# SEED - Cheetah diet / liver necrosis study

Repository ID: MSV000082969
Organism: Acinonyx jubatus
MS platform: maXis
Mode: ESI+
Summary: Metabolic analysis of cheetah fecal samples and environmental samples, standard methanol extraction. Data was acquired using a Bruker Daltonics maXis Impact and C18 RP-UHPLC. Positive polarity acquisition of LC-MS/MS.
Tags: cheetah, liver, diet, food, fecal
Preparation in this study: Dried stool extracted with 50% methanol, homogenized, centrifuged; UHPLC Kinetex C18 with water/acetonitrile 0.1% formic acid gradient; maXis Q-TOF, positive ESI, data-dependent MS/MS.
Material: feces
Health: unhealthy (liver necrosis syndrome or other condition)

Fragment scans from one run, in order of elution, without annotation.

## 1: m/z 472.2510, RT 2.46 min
ProductMz = 72.0796, 127.0856, 129.1009, 130.0862, 143.1173, 147.1127, 155.0799, 157.0963, 171.0761, 171.1117, 204.1334, 207.1236, 228.1315, 459.2552
I = 0.31, 0.24, 0.46, 0.20, 1.00, 0.23, 0.22, 0.21, 0.25, 0.25, 0.42, 0.19, 0.20, 0.25

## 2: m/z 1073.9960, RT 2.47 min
ProductMz = 261.1543, 372.1870, 383.1562, 389.2140, 545.3028, 940.4758, 1000.9498, 1009.4693, 1009.9680, 1010.4709, 1010.9731, 1037.5327, 1064.9893, 1073.9952
I = 0.14, 0.06, 0.16, 0.17, 0.10, 0.07, 0.06, 0.36, 0.29, 0.25, 0.12, 0.09, 0.08, 1.00

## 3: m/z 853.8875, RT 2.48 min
ProductMz = 175.1177, 302.0976, 361.1812, 373.1359, 430.1561, 501.1952, 511.2549, 511.7562, 586.2921, 629.2498, 686.2740, 754.3837, 851.4218, 853.8868
I = 0.29, 0.59, 0.28, 0.26, 0.35, 0.54, 0.73, 0.43, 0.36, 0.37, 0.46, 0.24, 0.26, 1.00

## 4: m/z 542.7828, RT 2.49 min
ProductMz = 72.0801, 86.0956, 143.1170, 157.0967, 171.0754, 171.1121, 187.0707, 226.1178, 268.1287, 291.1660, 311.1721, 339.1652, 459.2549, 516.2753
I = 0.19, 0.21, 1.00, 0.19, 0.36, 0.57, 0.13, 0.14, 0.18, 0.24, 0.16, 0.19, 0.35, 0.20

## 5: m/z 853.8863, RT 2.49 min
ProductMz = 286.1395, 302.0974, 331.1608, 430.1565, 501.2279, 502.2299, 511.2544, 511.7589, 512.2574, 586.2914, 629.2466, 754.3848, 763.3481, 853.8878
I = 0.10, 0.12, 0.18, 0.07, 1.00, 0.18, 0.18, 0.12, 0.07, 0.10, 0.08, 0.09, 0.07, 0.24

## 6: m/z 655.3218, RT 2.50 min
ProductMz = 101.0700, 127.0863, 143.1173, 155.0808, 171.1119, 186.0866, 204.1329, 299.1706, 356.1900, 357.1768, 477.7260, 478.2279, 519.2394, 561.2650
I = 0.39, 0.23, 1.00, 0.31, 0.34, 0.22, 0.25, 0.27, 0.25, 0.71, 0.47, 0.27, 0.24, 0.19

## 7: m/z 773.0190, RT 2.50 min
ProductMz = 86.0593, 155.0800, 171.0759, 226.1174, 242.1135, 340.1597, 357.1400, 388.2188, 397.1773, 438.1945, 465.2174, 465.7182, 542.2155, 688.3204
I = 0.20, 0.20, 0.63, 0.25, 0.21, 0.19, 0.32, 0.98, 0.17, 0.21, 1.00, 0.42, 0.21, 0.21

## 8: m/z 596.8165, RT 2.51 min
ProductMz = 86.0586, 127.0854, 129.1014, 143.0811, 171.0755, 204.1331, 372.2208, 385.2115, 429.2447, 433.7375, 434.2395, 518.7704, 519.2726, 519.7735
I = 0.18, 0.23, 0.42, 0.27, 0.69, 0.34, 0.20, 0.24, 0.44, 0.96, 0.54, 1.00, 0.62, 0.18

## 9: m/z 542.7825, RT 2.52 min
ProductMz = 70.0644, 86.0596, 127.0856, 129.1010, 143.1172, 155.0810, 171.0750, 171.1105, 255.1437, 291.1655, 312.1643, 329.1923, 459.2538, 460.2308
I = 0.29, 0.30, 0.48, 0.44, 1.00, 0.38, 0.97, 0.60, 0.34, 0.33, 0.35, 0.30, 0.38, 0.40

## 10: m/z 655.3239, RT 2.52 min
ProductMz = 127.0851, 143.1179, 155.0813, 171.0752, 171.1116, 260.1215, 299.1688, 315.1670, 357.1756, 358.1768, 368.2274, 414.1966, 477.7299, 485.2326
I = 0.26, 0.35, 0.32, 0.11, 0.23, 0.27, 0.11, 0.11, 1.00, 0.14, 0.16, 0.23, 0.15, 0.31

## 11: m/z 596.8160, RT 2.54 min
ProductMz = 127.0857, 129.1013, 143.0803, 155.0808, 171.0755, 204.1336, 372.2233, 385.2117, 429.2439, 433.7378, 434.2397, 518.7710, 519.2726, 519.7737
I = 0.21, 0.38, 0.22, 0.20, 0.60, 0.24, 0.23, 0.22, 0.43, 1.00, 0.53, 0.93, 0.57, 0.16

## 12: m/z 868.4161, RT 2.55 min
ProductMz = 127.0858, 155.0811, 303.1755, 325.1490, 368.1937, 396.1873, 467.2572, 495.2535, 496.2580, 552.2744, 602.2847, 623.3116, 624.3160, 868.4156
I = 0.32, 0.27, 0.08, 0.07, 0.07, 0.19, 0.08, 0.27, 0.08, 0.08, 0.15, 0.24, 0.08, 1.00

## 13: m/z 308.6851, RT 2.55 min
ProductMz = 82.0641, 84.0788, 86.0586, 86.0955, 100.0749, 128.0691, 129.1002, 143.0805, 143.1169, 144.1194, 145.0957, 163.1059, 171.0759, 256.1646
I = 0.11, 0.07, 0.36, 0.89, 0.15, 0.59, 0.11, 1.00, 0.97, 0.06, 0.24, 0.21, 0.93, 0.07

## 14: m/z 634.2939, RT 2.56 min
ProductMz = 70.0642, 127.0854, 143.0803, 155.0789, 159.0738, 171.0759, 173.0894, 260.1218, 268.1282, 357.1759, 358.1814, 426.1981, 560.7618, 594.2887
I = 0.37, 0.29, 0.19, 0.27, 0.18, 0.55, 0.23, 1.00, 0.34, 0.28, 0.14, 0.14, 0.17, 0.13

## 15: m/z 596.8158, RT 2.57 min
ProductMz = 70.0645, 127.0855, 129.1012, 143.0804, 155.0807, 171.0755, 204.1331, 372.2221, 385.2118, 429.2438, 433.7374, 434.2393, 518.7711, 519.2719
I = 0.22, 0.46, 0.45, 0.28, 0.33, 0.80, 0.30, 0.28, 0.27, 0.53, 1.00, 0.53, 0.93, 0.60

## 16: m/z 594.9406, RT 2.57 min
ProductMz = 70.0643, 127.0855, 129.1011, 143.0804, 155.0804, 171.0756, 204.1330, 372.2230, 385.2118, 429.2438, 433.7375, 434.2393, 518.7712, 519.2729
I = 0.18, 0.41, 0.37, 0.23, 0.31, 0.65, 0.25, 0.23, 0.25, 0.43, 1.00, 0.46, 0.96, 0.55

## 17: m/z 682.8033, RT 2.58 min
ProductMz = 70.0642, 127.0862, 145.0948, 155.0808, 171.0754, 187.1073, 195.0862, 244.1277, 302.0966, 493.2366, 553.2966, 582.2841, 672.3383, 679.3379
I = 0.17, 0.29, 0.16, 0.49, 0.41, 1.00, 0.23, 0.40, 0.18, 0.23, 0.16, 0.18, 0.38, 0.26

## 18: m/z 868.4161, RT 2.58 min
ProductMz = 127.0855, 143.1152, 155.0810, 171.0731, 245.1834, 396.1840, 485.7220, 486.2251, 511.2486, 568.2669, 602.2845, 623.3085, 866.4314, 868.4189
I = 0.78, 0.37, 0.60, 0.36, 0.49, 0.34, 0.41, 0.28, 0.58, 0.32, 0.27, 0.49, 0.50, 1.00

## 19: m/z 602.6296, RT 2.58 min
ProductMz = 70.0638, 86.0583, 127.0855, 141.1016, 143.0810, 155.0800, 171.0756, 175.1162, 187.1079, 226.1160, 390.7220, 458.2672, 555.3204, 583.2939
I = 0.57, 0.41, 0.78, 0.34, 0.31, 0.89, 0.66, 0.40, 0.35, 0.60, 0.48, 0.43, 1.00, 0.45

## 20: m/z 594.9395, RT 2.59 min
ProductMz = 70.0641, 86.0586, 127.0851, 129.1012, 143.0804, 155.0805, 171.0753, 204.1326, 372.2219, 429.2418, 433.7363, 434.2390, 518.7693, 519.2707
I = 0.43, 0.27, 0.64, 0.36, 0.32, 0.50, 0.75, 0.29, 0.24, 0.47, 1.00, 0.42, 0.86, 0.43

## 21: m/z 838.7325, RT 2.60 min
ProductMz = 171.0753, 242.1118, 268.1278, 429.2407, 518.7713, 519.2704, 618.7783, 619.2801, 639.3212, 639.8235, 739.3301, 795.4309, 796.4341, 838.7311
I = 0.66, 0.99, 0.36, 0.48, 0.83, 0.40, 0.67, 0.51, 0.75, 0.46, 0.50, 1.00, 0.39, 0.55

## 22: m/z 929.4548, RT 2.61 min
ProductMz = 86.0594, 204.1327, 284.1223, 400.2519, 570.3187, 667.3724, 850.9083, 851.4098, 851.9097, 852.4159, 879.4213, 879.9232, 923.4164, 929.4541
I = 0.06, 0.14, 0.05, 0.08, 0.08, 0.08, 0.64, 0.55, 0.26, 0.09, 0.10, 0.10, 0.05, 1.00

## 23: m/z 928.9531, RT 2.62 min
ProductMz = 86.0586, 171.0750, 204.1324, 284.1222, 400.2542, 570.3209, 667.3725, 850.9087, 851.4104, 851.9100, 852.4125, 879.4216, 879.9224, 928.9501
I = 0.06, 0.06, 0.14, 0.06, 0.06, 0.07, 0.13, 0.61, 0.54, 0.28, 0.10, 0.11, 0.11, 1.00

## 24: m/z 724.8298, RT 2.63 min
ProductMz = 102.0535, 129.0640, 159.0746, 187.0698, 213.0854, 230.1117, 258.1058, 333.1736, 359.1521, 404.2112, 416.1743, 487.2098, 721.3463, 724.8275
I = 0.59, 0.48, 0.66, 0.57, 0.46, 0.60, 0.88, 0.62, 0.53, 0.64, 0.43, 0.52, 0.65, 1.00

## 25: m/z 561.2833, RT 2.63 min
ProductMz = 86.0597, 129.1011, 143.0801, 143.1162, 155.0801, 171.0748, 175.1171, 186.1224, 226.1164, 447.8930, 474.2268, 475.2293, 504.5829, 504.9164
I = 0.30, 0.66, 0.46, 0.62, 0.36, 0.66, 0.37, 0.41, 0.30, 0.29, 1.00, 0.29, 0.32, 0.39

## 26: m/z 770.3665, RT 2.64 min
ProductMz = 157.0961, 171.0750, 185.0902, 242.1109, 254.1119, 272.1229, 299.1340, 325.1486, 343.1573, 414.1938, 474.2282, 734.8499, 735.3502, 770.3667
I = 0.11, 0.12, 0.12, 0.09, 0.10, 0.17, 0.08, 0.11, 0.16, 0.08, 0.26, 0.14, 0.13, 1.00

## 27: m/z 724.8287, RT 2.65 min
ProductMz = 102.0538, 129.0647, 159.0745, 187.0694, 230.1119, 242.1108, 258.1065, 288.1188, 333.1723, 404.2118, 416.1732, 556.2657, 721.3395, 724.8275
I = 0.48, 0.56, 0.52, 0.53, 0.60, 0.43, 1.00, 0.49, 0.51, 0.63, 0.42, 0.70, 0.60, 0.73

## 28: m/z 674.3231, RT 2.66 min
ProductMz = 70.0638, 141.0640, 155.0803, 159.0751, 171.0747, 187.0689, 187.1060, 414.2682, 426.1952, 539.2762, 555.7746, 611.9658, 612.3007, 612.6357
I = 0.45, 0.60, 0.63, 1.00, 0.56, 0.60, 0.73, 0.43, 0.47, 0.61, 0.78, 0.92, 0.98, 0.42

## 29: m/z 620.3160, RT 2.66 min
ProductMz = 155.0799, 171.0744, 331.9510, 393.9657, 413.9703, 415.9695, 455.9825, 475.9883, 477.9839, 535.2672, 535.7680, 540.0014, 541.0019, 558.0107
I = 0.12, 0.30, 0.12, 0.21, 0.13, 0.12, 0.17, 0.19, 0.41, 0.30, 0.20, 1.00, 0.13, 0.35

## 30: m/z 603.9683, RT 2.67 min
ProductMz = 86.0587, 86.0959, 127.0854, 129.1009, 143.0797, 155.0800, 158.0901, 168.0748, 171.0756, 175.1186, 186.0850, 282.1431, 299.1683, 474.2272
I = 0.36, 0.30, 0.44, 0.43, 0.41, 0.47, 0.37, 0.41, 1.00, 0.31, 0.91, 0.39, 0.69, 0.72

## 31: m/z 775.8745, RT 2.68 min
ProductMz = 70.0635, 127.0852, 155.0799, 268.1261, 300.1172, 319.1705, 397.1684, 454.1901, 586.3252, 740.3191, 747.3654, 747.8663, 754.4152, 775.8735
I = 0.09, 0.97, 0.65, 0.11, 0.09, 0.09, 0.12, 0.14, 0.10, 0.10, 0.15, 0.10, 0.16, 1.00

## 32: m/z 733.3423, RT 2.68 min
ProductMz = 171.0746, 242.1116, 341.2154, 511.2833, 539.2781, 544.2776, 555.2762, 594.2892, 594.7897, 640.3106, 640.8120, 641.3154, 725.3384, 733.3407
I = 0.31, 0.11, 0.11, 0.21, 0.20, 0.11, 0.14, 0.27, 0.17, 1.00, 0.70, 0.29, 0.12, 0.18

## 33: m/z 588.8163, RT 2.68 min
ProductMz = 70.0642, 127.0857, 129.1009, 155.0799, 171.0751, 204.1333, 372.2216, 377.2142, 425.7384, 426.2411, 429.2431, 433.7360, 510.7717, 511.2735
I = 0.22, 0.38, 0.38, 0.46, 0.61, 0.22, 0.23, 0.21, 0.85, 0.40, 0.47, 0.22, 1.00, 0.64

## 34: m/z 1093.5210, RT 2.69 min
ProductMz = 339.1641, 429.2433, 552.2361, 570.2475, 795.4310, 796.4305, 808.4012, 808.9031, 836.9083, 837.4095, 908.4026, 909.4088, 1036.5366, 1093.5201
I = 0.06, 0.15, 0.06, 0.10, 0.16, 0.09, 0.18, 0.15, 0.07, 0.06, 0.11, 0.06, 0.09, 1.00

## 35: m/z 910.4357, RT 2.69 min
ProductMz = 86.0579, 159.0748, 204.1331, 242.1122, 272.1208, 275.1679, 469.2369, 516.2753, 613.3297, 831.4030, 831.9025, 832.4075, 832.9099, 910.4337
I = 0.12, 0.11, 0.16, 0.14, 0.11, 0.12, 0.10, 0.13, 0.16, 0.71, 0.61, 0.30, 0.12, 1.00

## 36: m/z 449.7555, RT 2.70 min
ProductMz = 72.0799, 86.0592, 86.0954, 101.0698, 129.1009, 143.0805, 157.0959, 158.0924, 171.0759, 175.1178, 186.0861, 188.1013, 299.1332, 326.1431
I = 0.27, 0.15, 0.15, 0.12, 1.00, 0.13, 0.44, 0.14, 0.15, 0.34, 0.14, 0.13, 0.24, 0.13

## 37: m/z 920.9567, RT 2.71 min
ProductMz = 204.1328, 254.1469, 268.1270, 400.2535, 424.2173, 570.3203, 667.3722, 842.9130, 843.4135, 843.9142, 844.4158, 871.4225, 871.9259, 920.9567
I = 0.11, 0.07, 0.09, 0.07, 0.07, 0.08, 0.10, 0.67, 0.57, 0.33, 0.14, 0.10, 0.11, 1.00

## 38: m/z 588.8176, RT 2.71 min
ProductMz = 70.0644, 127.0854, 129.1013, 143.0804, 155.0800, 171.0752, 204.1333, 372.2220, 377.2141, 425.7394, 426.2408, 429.2431, 510.7734, 511.2746
I = 0.16, 0.23, 0.43, 0.23, 0.27, 0.82, 0.27, 0.21, 0.25, 1.00, 0.49, 0.39, 0.77, 0.51

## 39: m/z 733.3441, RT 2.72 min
ProductMz = 127.0858, 155.0807, 171.0759, 273.1172, 544.2801, 545.7636, 594.2901, 594.7898, 595.2923, 622.7990, 640.3115, 730.3416, 730.8452, 731.3450
I = 0.18, 0.22, 0.22, 0.15, 0.47, 0.16, 1.00, 0.69, 0.27, 0.18, 0.18, 0.34, 0.24, 0.17

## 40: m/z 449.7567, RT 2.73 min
ProductMz = 72.0800, 86.0588, 86.0957, 101.0691, 129.1014, 143.0801, 143.1164, 157.0964, 158.0937, 171.0766, 175.1182, 188.1019, 299.1336, 326.1454
I = 0.37, 0.14, 0.18, 0.13, 1.00, 0.12, 0.17, 0.45, 0.14, 0.18, 0.36, 0.13, 0.23, 0.15

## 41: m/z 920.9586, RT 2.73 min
ProductMz = 70.0647, 204.1321, 254.1495, 268.1294, 400.2569, 667.3746, 842.9157, 843.4117, 843.9117, 844.4106, 871.4221, 871.9182, 872.4186, 920.9584
I = 0.14, 0.24, 0.11, 0.12, 0.15, 0.16, 0.62, 0.91, 0.59, 0.30, 0.14, 0.13, 0.12, 1.00

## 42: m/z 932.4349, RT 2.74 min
ProductMz = 204.1338, 333.1727, 426.1960, 511.2838, 519.2381, 539.2790, 667.3386, 725.3461, 839.4023, 839.9044, 840.4034, 840.9131, 853.4037, 932.4336
I = 0.12, 0.09, 0.09, 0.08, 0.10, 0.09, 0.08, 0.11, 0.80, 0.65, 0.36, 0.13, 0.08, 1.00

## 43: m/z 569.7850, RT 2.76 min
ProductMz = 70.0645, 127.0855, 153.1017, 155.0808, 159.1121, 201.1046, 252.1334, 255.1448, 399.6984, 400.2000, 476.7350, 477.2361, 477.7367, 513.2766
I = 0.26, 0.31, 0.16, 0.66, 0.76, 0.24, 0.12, 0.12, 0.46, 0.21, 1.00, 0.62, 0.19, 0.32

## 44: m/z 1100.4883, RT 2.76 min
ProductMz = 372.1502, 474.2292, 585.2614, 613.2544, 614.2601, 662.2912, 793.8622, 794.3619, 914.4166, 914.9154, 915.4205, 1073.5026, 1074.5060, 1100.4867
I = 0.37, 0.49, 0.14, 0.50, 0.15, 0.17, 0.15, 0.16, 0.49, 0.41, 0.22, 0.27, 0.14, 1.00

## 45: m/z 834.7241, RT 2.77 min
ProductMz = 127.0855, 155.0812, 171.0758, 258.1443, 300.1195, 386.2026, 477.2405, 477.7430, 505.7513, 554.3022, 641.3343, 719.3368, 719.8375, 769.3914
I = 0.38, 0.51, 0.46, 0.50, 0.45, 0.51, 1.00, 0.45, 0.58, 0.68, 0.93, 0.65, 0.43, 0.59

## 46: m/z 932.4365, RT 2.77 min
ProductMz = 155.0816, 256.1284, 369.1732, 414.1940, 505.2713, 511.2484, 512.2522, 568.2692, 569.2756, 778.4081, 839.4026, 839.9027, 840.3998, 932.4379
I = 0.08, 0.08, 0.07, 0.18, 0.08, 1.00, 0.18, 0.49, 0.14, 0.15, 0.20, 0.27, 0.13, 0.25

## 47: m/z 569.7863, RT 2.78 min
ProductMz = 70.0643, 127.0866, 153.1014, 155.0809, 159.1127, 201.1049, 255.1454, 312.1664, 399.7001, 400.2002, 476.7362, 477.2377, 477.7378, 513.2780
I = 0.33, 0.34, 0.19, 0.75, 0.88, 0.26, 0.18, 0.17, 0.51, 0.20, 1.00, 0.60, 0.19, 0.31

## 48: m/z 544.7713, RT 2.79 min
ProductMz = 86.0590, 120.0801, 143.0814, 171.0762, 177.1017, 242.1134, 244.1655, 301.1873, 357.1403, 372.2237, 442.7268, 443.2275, 485.2362, 528.3144
I = 0.31, 0.64, 0.31, 0.43, 0.69, 0.16, 0.37, 0.39, 0.15, 0.34, 1.00, 0.55, 0.13, 0.19

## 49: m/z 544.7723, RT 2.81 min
ProductMz = 86.0598, 120.0804, 143.0814, 171.0767, 177.1021, 214.1189, 217.1185, 242.1139, 244.1659, 301.1877, 372.2251, 442.7265, 443.2294, 528.3158
I = 0.57, 0.91, 0.42, 0.56, 0.85, 0.26, 0.54, 0.21, 0.54, 0.51, 0.43, 1.00, 0.55, 0.21

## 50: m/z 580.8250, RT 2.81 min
ProductMz = 70.0647, 127.0864, 129.1017, 155.0815, 171.0763, 183.1497, 226.1193, 414.2359, 425.7425, 426.2441, 429.2466, 496.7610, 502.7791, 503.2812
I = 0.30, 0.33, 0.27, 1.00, 0.34, 0.30, 0.45, 0.70, 0.75, 0.39, 0.38, 0.34, 0.63, 0.40

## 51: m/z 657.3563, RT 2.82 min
ProductMz = 171.0763, 173.1291, 187.1086, 242.1522, 270.1447, 274.1394, 341.1845, 415.1840, 416.2143, 417.2169, 483.2912, 511.2869, 585.2534, 657.3578
I = 0.58, 0.22, 0.52, 0.30, 0.61, 0.38, 0.33, 0.25, 1.00, 0.21, 0.27, 0.33, 0.20, 0.34

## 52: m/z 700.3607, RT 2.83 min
ProductMz = 70.0645, 127.0849, 143.0812, 155.0805, 169.1343, 171.0762, 173.0906, 177.0559, 183.1489, 189.0874, 226.1185, 309.0945, 446.7367, 447.2344
I = 0.35, 0.40, 0.27, 0.66, 0.22, 0.40, 0.25, 1.00, 0.29, 0.49, 0.43, 0.22, 0.42, 0.33

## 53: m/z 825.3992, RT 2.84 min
ProductMz = 70.0653, 127.0859, 155.0831, 268.1318, 302.1729, 399.2254, 400.2279, 456.2460, 611.2894, 612.2925, 641.3339, 642.2916, 681.3619, 825.3978
I = 0.06, 0.12, 0.24, 0.10, 0.25, 1.00, 0.18, 0.24, 0.19, 0.06, 0.06, 0.15, 0.07, 0.27

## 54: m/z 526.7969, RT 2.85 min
ProductMz = 70.0645, 127.0866, 129.1024, 155.0817, 157.0979, 171.0762, 183.1491, 187.1081, 214.1200, 215.1396, 242.1142, 255.1460, 271.1412, 312.1678
I = 0.47, 0.55, 1.00, 0.89, 0.42, 0.40, 0.49, 0.46, 0.36, 0.67, 0.62, 0.50, 0.66, 0.42

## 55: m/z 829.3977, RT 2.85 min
ProductMz = 127.0864, 155.0824, 171.0756, 226.1187, 302.1729, 399.2246, 400.2251, 401.2368, 456.2443, 477.2405, 641.3364, 642.2964, 643.2963, 825.9036
I = 0.51, 0.53, 0.41, 0.19, 0.28, 1.00, 0.41, 0.23, 0.25, 0.22, 0.21, 0.59, 0.28, 0.29

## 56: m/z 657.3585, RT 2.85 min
ProductMz = 127.0872, 155.0818, 171.0772, 242.1512, 270.1456, 318.1300, 341.1815, 345.1775, 415.1834, 416.2151, 483.2916, 511.2845, 539.2820, 585.2480
I = 0.21, 0.34, 0.84, 0.30, 0.62, 0.60, 0.33, 0.23, 1.00, 0.83, 0.31, 0.39, 0.22, 0.64

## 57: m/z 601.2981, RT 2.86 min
ProductMz = 86.0597, 141.0661, 143.0819, 159.0770, 171.0769, 244.1667, 285.1207, 301.1891, 370.2099, 414.2370, 415.2390, 508.2659, 508.7670, 509.2689
I = 0.28, 0.22, 0.27, 0.38, 0.48, 0.42, 0.60, 0.19, 0.16, 1.00, 0.23, 0.73, 0.48, 0.14

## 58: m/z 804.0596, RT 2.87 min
ProductMz = 155.0820, 159.0772, 187.0719, 226.1194, 361.1860, 373.6954, 374.1956, 511.2539, 690.0079, 708.6799, 709.0143, 746.3799, 747.3854, 804.0591
I = 0.26, 0.23, 0.60, 0.40, 0.25, 0.65, 0.24, 0.21, 0.24, 0.33, 0.42, 1.00, 0.38, 0.52

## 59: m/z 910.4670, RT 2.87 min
ProductMz = 226.1207, 301.1158, 357.6963, 380.1939, 398.1688, 414.2369, 493.2444, 568.2427, 568.3115, 569.3140, 761.0632, 814.7482, 815.0851, 910.4674
I = 0.06, 0.08, 0.06, 0.06, 0.06, 0.11, 0.06, 0.08, 0.51, 0.16, 0.08, 0.07, 0.09, 1.00

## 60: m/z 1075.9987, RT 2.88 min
ProductMz = 171.0745, 388.2209, 389.2180, 454.1964, 573.3051, 574.3058, 897.4233, 897.9378, 982.4669, 982.9661, 983.4666, 983.9757, 1067.5000, 1075.9968
I = 0.07, 0.45, 0.08, 0.09, 0.13, 0.07, 0.10, 0.15, 0.36, 0.45, 0.25, 0.12, 0.08, 1.00

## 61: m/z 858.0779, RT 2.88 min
ProductMz = 171.0773, 226.1207, 268.1316, 272.1636, 396.1891, 414.2380, 442.2311, 539.2854, 584.3052, 634.7908, 709.3555, 806.4100, 854.3699, 855.4235
I = 0.28, 0.34, 0.33, 0.50, 0.30, 0.30, 0.72, 0.82, 1.00, 0.25, 0.26, 0.54, 0.38, 0.56

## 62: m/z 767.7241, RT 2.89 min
ProductMz = 136.0762, 155.0824, 169.1341, 171.0777, 193.0984, 285.1215, 356.1597, 396.1537, 459.2593, 558.7968, 694.0265, 694.3619, 694.6950, 695.0302
I = 0.29, 0.24, 0.21, 0.39, 0.47, 0.77, 0.37, 0.26, 0.27, 0.27, 0.77, 1.00, 0.58, 0.29

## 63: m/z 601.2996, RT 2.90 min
ProductMz = 86.0596, 141.0669, 143.0819, 155.0819, 159.0770, 171.0776, 244.1664, 285.1212, 301.1890, 370.2104, 414.2380, 415.2395, 508.2669, 508.7678
I = 0.29, 0.23, 0.27, 0.16, 0.36, 0.49, 0.33, 0.56, 0.19, 0.16, 1.00, 0.23, 0.57, 0.36

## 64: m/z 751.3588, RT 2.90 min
ProductMz = 171.0777, 270.1097, 287.1001, 384.1537, 544.2877, 545.2906, 559.7858, 608.3130, 608.8142, 609.3151, 653.2937, 748.3775, 749.3842, 751.3585
I = 0.12, 0.16, 0.13, 0.17, 0.59, 0.15, 0.11, 1.00, 0.65, 0.29, 0.18, 0.29, 0.12, 0.51

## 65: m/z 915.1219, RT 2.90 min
ProductMz = 127.0864, 155.0835, 268.1331, 270.1098, 301.1170, 398.1692, 639.8431, 761.0642, 815.0858, 815.4188, 911.9364, 912.4417, 913.4517, 915.1198
I = 0.25, 0.31, 0.25, 0.25, 0.22, 0.25, 0.22, 0.22, 0.27, 0.26, 0.29, 0.48, 0.24, 1.00

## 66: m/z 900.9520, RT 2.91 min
ProductMz = 127.0867, 155.0825, 268.1302, 319.1734, 325.1528, 521.2744, 578.2975, 612.3082, 612.8106, 715.3391, 738.8821, 772.3656, 872.4456, 900.9521
I = 0.19, 0.18, 0.05, 0.04, 0.07, 0.12, 0.08, 0.04, 0.03, 0.05, 0.03, 0.04, 0.05, 1.00

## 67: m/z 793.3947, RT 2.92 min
ProductMz = 171.0780, 269.1263, 284.1629, 300.1328, 326.1485, 343.1749, 354.1438, 371.1703, 416.2290, 608.3139, 608.8145, 733.3684, 734.3691, 793.3964
I = 0.58, 0.40, 0.42, 0.50, 0.92, 0.43, 0.68, 0.59, 0.52, 1.00, 0.67, 1.00, 0.38, 0.45

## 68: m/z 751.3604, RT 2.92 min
ProductMz = 70.0650, 268.1316, 270.1094, 287.1002, 384.1536, 544.2885, 545.2913, 559.7857, 608.3137, 608.8154, 609.3165, 653.2971, 748.3773, 751.3599
I = 0.13, 0.13, 0.16, 0.13, 0.18, 0.65, 0.15, 0.13, 1.00, 0.60, 0.33, 0.15, 0.30, 0.43

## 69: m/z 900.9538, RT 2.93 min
ProductMz = 127.0873, 155.0827, 268.1299, 319.1736, 325.1541, 521.2751, 578.2977, 612.3086, 715.3437, 772.3655, 823.9186, 824.4161, 872.9429, 900.9543
I = 0.24, 0.21, 0.04, 0.04, 0.06, 0.13, 0.09, 0.04, 0.04, 0.05, 0.04, 0.04, 0.05, 1.00

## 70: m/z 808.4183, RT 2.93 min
ProductMz = 155.0823, 169.1353, 187.0729, 254.1517, 368.1955, 553.3022, 554.3088, 630.3332, 630.8342, 658.8418, 722.4006, 724.3663, 779.4205, 808.4179
I = 0.24, 0.31, 0.18, 0.24, 0.16, 0.17, 0.23, 0.35, 0.20, 0.29, 0.19, 0.18, 0.16, 1.00

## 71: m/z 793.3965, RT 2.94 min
ProductMz = 171.0788, 269.1278, 284.1631, 300.1332, 326.1498, 343.1734, 354.1440, 371.1704, 399.2043, 416.2285, 608.3136, 608.8165, 733.3709, 734.3750
I = 0.66, 0.33, 0.45, 0.52, 0.90, 0.37, 0.52, 0.39, 0.34, 0.51, 0.93, 0.54, 1.00, 0.40

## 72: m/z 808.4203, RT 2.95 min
ProductMz = 155.0842, 169.1351, 254.1506, 339.2403, 446.7409, 554.3067, 602.2855, 630.3339, 630.8326, 658.8467, 659.3434, 722.4053, 779.4288, 808.4204
I = 0.38, 0.54, 0.36, 0.26, 0.30, 0.41, 0.29, 0.44, 0.34, 0.39, 0.33, 0.31, 0.29, 1.00

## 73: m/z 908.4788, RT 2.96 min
ProductMz = 70.0644, 127.0874, 155.0825, 226.1214, 343.2040, 414.2401, 509.2766, 566.2990, 598.3018, 631.8466, 632.3446, 655.3426, 809.7527, 908.4922
I = 0.10, 0.16, 0.16, 0.11, 0.08, 0.09, 0.09, 0.09, 0.09, 0.12, 0.08, 0.13, 0.09, 1.00

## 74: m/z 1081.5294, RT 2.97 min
ProductMz = 155.0832, 171.0792, 270.1504, 474.2373, 475.2365, 535.2735, 734.8619, 735.3643, 735.8625, 828.4266, 887.4335, 887.9334, 1069.5327, 1081.5300
I = 0.12, 0.09, 0.11, 0.36, 0.08, 0.10, 0.39, 0.31, 0.14, 0.09, 0.20, 0.14, 0.09, 1.00

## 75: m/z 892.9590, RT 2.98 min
ProductMz = 127.0874, 155.0830, 325.1549, 505.2822, 521.2781, 562.3043, 578.3002, 699.3490, 756.3712, 815.9218, 816.4236, 864.4456, 864.9520, 892.9583
I = 0.19, 0.19, 0.04, 0.04, 0.07, 0.03, 0.05, 0.03, 0.03, 0.04, 0.03, 0.04, 0.04, 1.00

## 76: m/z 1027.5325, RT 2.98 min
ProductMz = 127.0882, 155.0828, 242.1537, 268.1349, 388.2234, 430.2356, 431.2363, 433.2132, 493.2469, 550.2730, 892.9568, 893.4655, 1026.0048, 1027.5302
I = 0.15, 0.15, 0.09, 0.07, 0.12, 0.40, 0.10, 0.20, 0.07, 0.14, 0.10, 0.07, 0.12, 1.00

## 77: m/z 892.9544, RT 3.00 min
ProductMz = 127.0871, 155.0820, 268.1309, 319.1741, 325.1530, 521.2762, 578.2966, 604.3085, 604.8130, 756.3697, 815.9182, 864.4449, 864.9464, 892.9536
I = 0.28, 0.23, 0.06, 0.04, 0.06, 0.10, 0.08, 0.06, 0.04, 0.05, 0.05, 0.05, 0.04, 1.00

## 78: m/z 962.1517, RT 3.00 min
ProductMz = 155.0825, 183.1501, 311.1734, 426.2376, 539.3229, 578.3364, 596.3426, 763.7081, 852.4272, 852.7576, 862.9181, 871.4339, 871.7654, 962.1520
I = 0.17, 0.16, 0.18, 0.14, 0.15, 0.13, 0.23, 0.12, 0.12, 0.12, 0.16, 0.13, 0.17, 1.00

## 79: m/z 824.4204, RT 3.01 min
ProductMz = 70.0651, 127.0870, 155.0824, 171.0768, 173.0914, 268.1299, 483.2241, 496.7627, 497.2687, 555.2905, 559.2405, 611.2809, 612.3138, 824.4205
I = 0.21, 1.00, 0.75, 0.27, 0.13, 0.17, 0.17, 0.43, 0.16, 0.16, 0.19, 0.20, 0.32, 0.62

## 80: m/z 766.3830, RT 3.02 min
ProductMz = 70.0652, 127.0870, 155.0831, 171.0781, 183.1502, 226.1197, 268.1300, 414.2365, 430.2319, 556.3261, 608.8464, 609.3491, 631.8451, 639.8389
I = 0.60, 0.55, 0.72, 0.44, 0.55, 0.83, 0.58, 0.77, 1.00, 0.41, 0.84, 0.49, 0.51, 0.43

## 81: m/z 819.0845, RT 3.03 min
ProductMz = 127.0862, 155.0815, 171.0769, 268.1294, 411.7273, 483.2210, 496.7612, 497.2631, 555.2872, 611.2791, 612.3099, 731.8673, 732.3668, 819.0844
I = 1.00, 0.88, 0.19, 0.22, 0.17, 0.17, 0.57, 0.39, 0.18, 0.29, 0.35, 0.19, 0.18, 0.69

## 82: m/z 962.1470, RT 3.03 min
ProductMz = 127.0866, 143.1171, 155.0820, 183.1507, 268.1677, 311.1724, 329.1799, 539.3190, 596.3443, 763.3706, 862.9190, 958.4666, 959.4651, 962.1473
I = 0.23, 0.20, 0.34, 0.28, 0.18, 0.29, 0.19, 0.19, 0.33, 0.24, 0.21, 0.30, 0.29, 1.00

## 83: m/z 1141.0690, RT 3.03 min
ProductMz = 270.1097, 398.1626, 414.2341, 415.2447, 542.2956, 568.2395, 736.3277, 793.3535, 961.4394, 990.5183, 991.0134, 991.5139, 1018.4625, 1141.0681
I = 0.06, 0.10, 0.33, 0.09, 0.09, 0.09, 0.08, 0.07, 0.07, 0.15, 0.22, 0.09, 0.06, 1.00

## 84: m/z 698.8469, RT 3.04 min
ProductMz = 110.0709, 143.0801, 171.0770, 189.0874, 195.0874, 258.1088, 285.1558, 399.2244, 400.2313, 455.7408, 497.2808, 554.3055, 555.3063, 664.3174
I = 0.32, 0.32, 0.51, 0.30, 0.63, 0.33, 0.46, 0.28, 0.27, 0.54, 0.51, 1.00, 0.30, 0.27

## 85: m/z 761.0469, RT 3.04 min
ProductMz = 70.0643, 127.0863, 155.0817, 169.0967, 187.0718, 226.1196, 283.1417, 496.2920, 499.3009, 540.2404, 556.3226, 608.8445, 609.3484, 637.3557
I = 0.39, 0.34, 0.69, 0.32, 0.56, 1.00, 0.38, 0.37, 0.34, 0.34, 0.59, 0.82, 0.42, 0.45

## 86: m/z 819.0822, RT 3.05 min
ProductMz = 70.0644, 127.0858, 155.0813, 171.0757, 268.1290, 283.1762, 483.2179, 496.7607, 497.2614, 555.2854, 611.2785, 612.3068, 732.3625, 819.0818
I = 0.19, 1.00, 0.83, 0.18, 0.18, 0.15, 0.16, 0.44, 0.28, 0.19, 0.23, 0.34, 0.13, 0.47

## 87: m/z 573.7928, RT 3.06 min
ProductMz = 86.0590, 128.0703, 143.0808, 143.1170, 145.0969, 163.1067, 171.0756, 254.1125, 272.1233, 302.1159, 464.2160, 485.2704, 488.7403, 489.2419
I = 0.36, 0.41, 0.43, 0.77, 0.42, 0.39, 1.00, 0.22, 0.36, 0.25, 0.85, 0.32, 0.81, 0.37

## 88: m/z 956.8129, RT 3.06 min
ProductMz = 127.0861, 155.0807, 171.1123, 183.1496, 311.1693, 341.2148, 398.2005, 539.3215, 568.3392, 596.3382, 758.0323, 847.0884, 854.9214, 956.8129
I = 0.18, 0.21, 0.24, 0.17, 0.18, 0.15, 0.16, 0.21, 0.14, 0.27, 0.15, 0.18, 0.26, 1.00

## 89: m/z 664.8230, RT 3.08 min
ProductMz = 86.0592, 120.0799, 143.0805, 171.0757, 177.1011, 188.1019, 256.1640, 284.1594, 301.1860, 421.2027, 460.2515, 541.2223, 562.7787, 563.2799
I = 0.11, 0.20, 0.22, 1.00, 0.29, 0.16, 0.23, 0.36, 0.42, 0.15, 0.16, 0.30, 0.38, 0.25

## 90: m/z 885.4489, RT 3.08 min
ProductMz = 70.0634, 127.0856, 155.0803, 309.1570, 465.1937, 505.2729, 562.2969, 604.3026, 730.8743, 807.9125, 808.4109, 856.4443, 856.9383, 885.4482
I = 0.05, 0.30, 0.34, 0.06, 0.10, 0.10, 0.10, 0.05, 0.05, 0.06, 0.05, 0.06, 0.06, 1.00

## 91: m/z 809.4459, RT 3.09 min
ProductMz = 155.0806, 173.0918, 212.1020, 283.1757, 311.1700, 329.1810, 330.1826, 382.2061, 481.2729, 526.2585, 527.2601, 639.3440, 640.3472, 809.4455
I = 0.23, 0.13, 0.22, 0.28, 0.51, 1.00, 0.15, 0.18, 0.20, 0.54, 0.20, 0.54, 0.21, 0.36
